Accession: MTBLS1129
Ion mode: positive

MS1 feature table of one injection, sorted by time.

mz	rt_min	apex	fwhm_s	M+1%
654.730	4.19	4.2e4	2	52
562.928	4.19	4.2e4	2	-
570.058	4.19	4.1e4	2	-
787.895	4.19	3.8e4	2	-
661.568	4.19	3.7e4	2	-
561.934	4.19	3.6e4	2	-
572.784	4.19	3.5e4	2	-
668.409	4.19	3.4e4	2	182
980.604	4.19	3.3e4	2	80
789.287	4.19	3.3e4	2	-
664.242	4.19	3.2e4	2	96
788.298	4.19	3.2e4	2	-
568.229	4.19	3.1e4	2	-
970.836	4.19	3.0e4	2	-
980.359	4.19	3.0e4	2	76
981.841	4.19	2.9e4	2	-
578.485	4.19	2.6e4	2	-
663.238	4.19	2.5e4	2	-
577.633	4.19	2.4e4	2	-
797.099	4.19	2.3e4	2	-
574.235	4.19	2.3e4	2	-
579.330	4.19	2.2e4	2	-
567.079	4.19	2.2e4	1	-
656.584	4.19	2.0e4	1	-
567.478	4.19	1.9e4	1	-
656.227	4.19	1.8e4	1	-
575.638	4.19	6.7e4	2	-
575.785	4.19	6.7e4	2	-
667.091	4.19	6.7e4	2	-
569.352	4.19	5.5e4	2	-
575.924	4.19	5.1e4	2	-
666.921	4.19	4.9e4	2	103
788.884	4.19	4.8e4	2	58
578.784	4.19	4.7e4	2	49
575.501	4.19	4.6e4	2	-
575.216	4.19	4.6e4	2	-
568.083	4.19	4.3e4	2	-
659.916	4.19	4.1e4	2	129
797.886	4.19	3.7e4	2	57
797.684	4.19	3.5e4	2	-
571.933	4.19	3.4e4	2	-
797.488	4.19	3.3e4	2	-
796.902	4.19	3.2e4	2	-
666.751	4.19	3.2e4	2	-
657.087	4.19	3.2e4	2	-
662.236	4.19	3.1e4	2	-
796.699	4.19	3.0e4	2	-
798.089	4.19	2.9e4	2	-
578.086	4.19	2.8e4	2	-
991.359	4.19	2.7e4	2	-
790.076	4.19	2.6e4	2	-
805.902	4.19	2.5e4	2	-
992.601	4.19	2.4e4	2	-
992.849	4.19	2.3e4	2	-
574.085	4.19	2.3e4	2	-
676.893	4.19	2.1e4	2	-
587.652	4.20	6.1e4	2	-
582.070	4.20	6.0e4	2	-
581.220	4.20	5.7e4	2	-
674.257	4.20	4.8e4	2	101
676.245	4.20	4.5e4	2	70
681.597	4.20	4.4e4	2	57
580.657	4.20	4.4e4	2	-
582.216	4.20	4.4e4	2	-
582.787	4.20	4.3e4	2	-
588.502	4.20	4.0e4	3	-
668.244	4.20	4.0e4	2	137
675.747	4.20	3.9e4	2	108
581.086	4.20	3.8e4	2	-
581.644	4.20	3.8e4	2	-
806.496	4.20	3.6e4	2	-
806.693	4.20	3.6e4	2	-
580.796	4.20	3.2e4	2	-
588.642	4.20	3.1e4	2	-
806.895	4.20	3.0e4	2	-
585.071	4.20	3.0e4	2	-
579.630	4.20	2.9e4	2	-
683.083	4.20	2.9e4	2	130
675.595	4.20	2.8e4	2	-
579.484	4.20	2.8e4	2	-
580.940	4.20	2.8e4	1	-
805.703	4.20	2.7e4	2	-
674.751	4.20	2.6e4	2	-
678.918	4.20	2.4e4	1	-
815.699	4.20	2.3e4	2	-
806.295	4.20	2.0e4	2	-
584.789	4.20	2.0e4	2	-
673.245	4.20	1.7e4	2	-
593.801	4.20	6.1e4	2	-
587.509	4.20	6.0e4	2	-
682.422	4.20	5.7e4	2	87
587.798	4.20	5.4e4	2	-
588.364	4.20	5.3e4	2	-
588.218	4.20	4.7e4	2	-
594.509	4.20	4.7e4	2	-
586.946	4.20	4.7e4	2	-
689.761	4.20	4.6e4	2	63
582.633	4.20	4.4e4	2	-
689.927	4.20	4.2e4	2	-
674.426	4.20	4.1e4	2	-
588.075	4.20	4.0e4	2	-
593.099	4.20	3.8e4	2	-
588.790	4.20	3.7e4	2	-
681.760	4.20	3.7e4	2	68
674.917	4.20	3.7e4	2	112
593.657	4.20	3.7e4	2	-
588.929	4.20	3.5e4	2	-
587.364	4.20	3.4e4	2	-
587.944	4.20	3.2e4	2	-
586.799	4.20	3.2e4	2	-
587.094	4.20	3.2e4	2	-
815.304	4.20	3.1e4	2	63
815.497	4.20	3.0e4	2	-
576.208	4.20	3.0e4	2	-
589.071	4.20	2.9e4	2	-
590.800	4.20	2.7e4	2	-
591.643	4.20	2.7e4	1	-
681.928	4.20	2.6e4	2	145
814.708	4.20	2.5e4	2	-
595.360	4.20	2.4e4	2	-
814.312	4.20	2.3e4	2	-
594.228	4.20	2.3e4	2	-
584.942	4.20	2.3e4	2	-
683.584	4.20	2.2e4	2	103
589.634	4.20	2.0e4	1	-
686.258	4.20	2.0e4	2	-
815.109	4.20	2.0e4	1	-
589.486	4.20	1.8e4	2	-
686.741	4.20	1.6e4	2	-
598.342	4.20	1.6e4	2	-
593.948	4.21	6.0e4	2	40
594.651	4.21	5.4e4	2	-
600.092	4.21	4.8e4	2	-
594.795	4.21	4.1e4	2	-
697.100	4.21	3.9e4	2	-
689.106	4.21	3.8e4	2	76
599.950	4.21	3.8e4	2	-
690.758	4.21	3.8e4	1	-
601.081	4.21	3.4e4	2	-
601.646	4.21	3.1e4	2	-
593.245	4.21	3.0e4	2	-
600.371	4.21	3.0e4	2	-
690.585	4.21	2.7e4	2	-
689.266	4.21	2.7e4	2	109
592.950	4.21	2.5e4	2	-
824.105	4.21	2.5e4	2	-
832.913	4.21	2.4e4	2	-
823.314	4.21	2.4e4	2	-
696.437	4.21	2.3e4	2	-
703.775	4.21	2.2e4	2	-
596.951	4.21	2.2e4	2	-
590.947	4.21	2.1e4	2	-
697.926	4.21	2.1e4	2	108
697.757	4.21	2.0e4	2	124
832.114	4.21	1.9e4	2	-
593.377	4.21	1.9e4	1	-
597.493	4.21	1.8e4	2	-
833.309	4.21	1.8e4	1	-
591.795	4.21	1.7e4	2	-
691.248	4.21	1.7e4	2	-
690.420	4.21	1.6e4	1	-
606.523	4.21	4.7e4	2	-
600.800	4.21	4.6e4	2	-
600.230	4.21	3.9e4	2	-
606.377	4.21	3.7e4	2	-
606.665	4.21	3.7e4	2	-
607.229	4.21	3.7e4	2	-
607.088	4.21	3.5e4	2	-
704.602	4.21	3.3e4	2	-
613.519	4.21	2.8e4	2	-
605.957	4.21	2.8e4	2	-
601.498	4.21	2.8e4	2	-
600.655	4.21	2.8e4	2	-
711.768	4.21	2.8e4	2	-
606.807	4.21	2.7e4	2	-
696.269	4.21	2.6e4	2	-
607.654	4.21	2.6e4	2	-
705.431	4.21	2.4e4	2	-
704.772	4.21	2.3e4	2	-
696.929	4.21	2.3e4	2	187
603.948	4.21	2.2e4	2	-
599.526	4.21	2.2e4	2	-
612.525	4.21	2.1e4	2	-
613.236	4.21	2.0e4	2	-
703.616	4.21	1.9e4	2	70
841.716	4.21	1.9e4	1	-
606.106	4.21	1.9e4	1	-
609.812	4.21	1.9e4	2	-
698.754	4.21	1.7e4	2	-
610.499	4.21	1.7e4	2	-
604.647	4.21	1.6e4	1	-
840.925	4.21	1.6e4	1	-
604.953	4.21	1.4e4	1	-
610.653	4.21	1.3e4	1	-
612.809	4.22	4.6e4	2	45
612.668	4.22	4.2e4	2	-
613.376	4.22	3.9e4	2	-
612.961	4.22	3.5e4	2	-
605.817	4.22	3.1e4	2	-
607.372	4.22	3.0e4	2	-
613.665	4.22	2.9e4	2	-
612.111	4.22	2.8e4	2	-
619.239	4.22	2.5e4	2	-
711.940	4.22	2.5e4	2	54
611.959	4.22	2.4e4	2	-
605.668	4.22	2.3e4	2	-
606.231	4.22	2.1e4	2	-
841.914	4.22	2.1e4	2	-
612.258	4.22	1.9e4	1	-
619.381	4.22	1.9e4	2	-
619.523	4.22	1.8e4	1	-
614.229	4.22	1.7e4	1	-
712.600	4.22	1.7e4	2	81
618.261	4.22	1.6e4	2	-
718.284	4.22	1.5e4	2	-
607.514	4.22	1.5e4	1	-
710.946	4.22	1.4e4	1	-
609.955	4.22	1.4e4	2	-
611.810	4.22	1.3e4	1	-
712.432	4.22	1.2e4	1	108
471.182	4.22	1.2e4	2	-
617.507	4.22	1.0e4	1	-
617.354	4.22	9.3e3	1	-
618.963	4.23	3.3e4	2	-
619.110	4.23	3.2e4	2	-
619.962	4.23	2.8e4	1	-
719.277	4.23	2.1e4	2	-
711.123	4.23	1.8e4	2	103
624.678	4.23	1.7e4	2	-
631.829	4.23	1.7e4	2	-
625.530	4.23	1.7e4	2	-
626.093	4.23	1.7e4	2	-
726.616	4.23	1.5e4	2	-
615.812	4.23	1.5e4	2	-
625.115	4.23	1.4e4	2	-
719.444	4.23	1.4e4	2	94
624.538	4.23	1.2e4	2	-
620.660	4.23	1.2e4	2	-
625.674	4.23	1.2e4	2	-
632.239	4.23	1.2e4	2	-
622.658	4.23	1.1e4	1	-
727.445	4.23	1.0e4	2	-
858.531	4.23	9.1e3	2	-
627.361	4.23	8.3e3	2	-
627.508	4.23	8.3e3	2	-
631.533	4.23	1.9e4	2	-
625.823	4.23	1.6e4	2	-
630.971	4.23	1.5e4	2	-
626.240	4.23	1.4e4	2	-
632.531	4.23	1.3e4	2	-
626.661	4.23	1.3e4	2	-
725.625	4.23	1.2e4	2	-
631.966	4.23	1.1e4	1	-
624.966	4.23	1.1e4	2	-
637.124	4.23	1.1e4	1	-
639.390	4.23	6.9e3	3	-
637.828	4.24	1.6e4	2	-
637.973	4.24	1.5e4	2	-
638.677	4.24	1.3e4	2	-
631.394	4.24	1.2e4	2	-
630.831	4.24	1.1e4	2	-
741.292	4.24	9.5e3	1	-
644.126	4.24	9.4e3	2	-
644.396	4.24	7.8e3	2	-
643.979	4.24	7.0e3	2	-
741.459	4.24	7.0e3	1	-
645.105	4.24	6.9e3	1	-
742.119	4.24	6.5e3	1	-
644.258	4.24	8.2e3	2	-
572.233	4.24	6.6e3	1	-
650.547	4.24	6.1e3	2	-
651.257	4.24	5.6e3	2	-
649.836	4.24	5.4e3	1	-
231.907	4.25	7.4e3	13	-
455.289	4.26	1.6e4	2	29
279.096	4.26	7.4e3	2	-
470.135	4.28	6.4e3	2	-
479.142	4.28	3.0e4	3	18
429.239	4.28	7.0e3	3	-
929.216	4.28	6.2e3	3	-
929.406	4.28	5.4e3	4	-
202.217	4.29	1.0e4	2	-
290.074	4.30	8.9e3	4	-
398.341	4.30	6.9e3	2	-
113.963	4.30	1.4e4	82	-
353.228	4.31	1.0e4	3	-
261.110	4.32	4.4e4	3	-
262.236	4.35	1.3e4	2	-
199.182	4.35	2.5e4	2	11
558.363	4.37	4.5e4	2	26
738.435	4.37	6.0e3	3	44
252.636	4.38	2.0e4	2	35
412.285	4.38	4.6e4	2	24
430.295	4.38	3.0e4	2	24
504.263	4.38	1.4e4	2	24
488.294	4.38	1.3e4	2	31
246.151	4.41	2.1e4	4	15
255.945	4.44	1.1e4	8	-
298.044	4.51	4.0e4	1	-
188.920	4.51	1.2e4	1	-
231.907	4.51	8.6e3	4	-
272.933	4.52	7.5e3	11	-
557.219	4.57	9.6e3	2	31
279.096	4.57	8.8e3	3	-
231.907	4.58	6.4e3	12	-
287.173	4.60	8.7e3	2	-
143.996	4.61	2.8e4	107	-
128.019	4.61	9.6e3	123	-
367.135	4.63	6.5e3	2	-
250.177	4.66	1.0e4	7	-
218.151	4.66	5.2e3	38	-
279.092	4.67	1.1e4	36	19
271.188	4.70	1.2e4	3	-
225.195	4.72	4.7e4	2	13
223.063	4.72	1.3e4	3	-
325.028	4.72	6.5e3	2	-
292.153	4.73	2.0e4	3	13
292.150	4.74	1.9e4	3	13
156.041	4.76	9.3e3	124	-
236.999	4.76	5.8e3	6	-
165.046	4.77	6.9e3	106	-
369.107	4.80	9.4e3	3	19
355.263	4.84	3.9e4	2	21
373.274	4.84	1.3e4	2	23
353.158	4.84	9.3e3	3	-
309.131	4.86	2.6e4	2	14
365.277	4.86	6.8e3	2	22
272.933	4.87	7.8e3	4	-
475.242	4.87	6.8e3	3	-
231.910	4.89	6.8e3	4	-
414.299	4.91	5.6e4	2	25
299.183	4.91	3.0e4	3	14
472.302	4.91	7.1e3	2	32
488.267	4.91	8.7e3	2	22
432.309	4.91	5.3e3	2	-
130.967	4.92	2.8e4	106	-
128.951	4.92	1.4e4	123	-
230.246	4.93	5.2e4	2	14
272.936	4.93	8.3e3	6	-
288.291	4.94	8.2e3	4	17
344.219	4.97	6.0e3	3	-
110.009	4.98	1.6e4	90	-
385.306	4.98	6.3e3	2	-
231.907	4.99	6.4e3	8	-
245.080	4.99	5.6e3	3	-
112.978	5.00	1.1e4	123	-
279.096	5.01	4.9e4	2	-
298.044	5.01	3.7e4	2	-
241.981	5.01	2.1e4	3	-
198.939	5.01	1.6e4	2	-
316.055	5.01	1.4e4	1	-
188.919	5.01	1.4e4	1	-
318.878	5.01	1.2e4	2	-
273.955	5.01	6.6e3	44	-
414.299	5.02	4.6e4	2	26
167.013	5.02	1.6e4	120	-
488.268	5.02	8.0e3	3	26
432.310	5.02	6.7e3	2	-
255.945	5.02	1.3e4	35	-
472.301	5.02	6.4e3	3	-
244.638	5.02	5.5e3	3	-
272.260	5.03	8.9e3	2	23
254.246	5.03	6.6e3	2	-
208.943	5.05	6.2e3	102	-
97.992	5.06	4.3e4	107	-
605.549	5.06	5.3e3	42	-
200.237	5.06	6.4e4	2	13
272.933	5.06	8.1e3	7	-
160.986	5.08	8.1e3	90	-
288.287	5.09	4.2e4	2	-
184.003	5.09	1.3e4	116	-
443.233	5.10	6.7e3	3	37
231.910	5.10	6.2e3	3	-
255.942	5.10	1.2e4	2	-
491.228	5.11	6.6e4	2	20
215.158	5.11	4.9e4	3	12
535.203	5.11	2.4e4	3	20
318.105	5.11	1.3e4	3	16
391.192	5.11	7.5e3	3	27
139.018	5.12	5.9e3	122	-
272.936	5.13	7.9e3	2	-
254.246	5.14	2.0e4	2	17
214.252	5.16	2.4e4	3	-
348.989	5.17	6.9e3	4	-
350.986	5.17	6.5e3	4	-
256.299	5.20	6.6e3	3	-
272.933	5.20	8.1e3	4	-
288.291	5.20	5.3e3	2	-
230.246	5.22	3.5e4	2	14
218.151	5.22	5.6e3	36	-
344.281	5.23	1.3e4	2	-
344.277	5.23	1.2e4	2	-
134.117	5.23	5.6e3	122	-
236.999	5.25	5.9e3	27	-
142.976	5.26	3.5e4	124	-
272.936	5.27	8.1e3	4	-
238.216	5.28	6.3e3	3	-
839.460	5.28	6.6e3	3	-
839.659	5.28	6.0e3	3	-
839.255	5.28	5.3e3	3	25
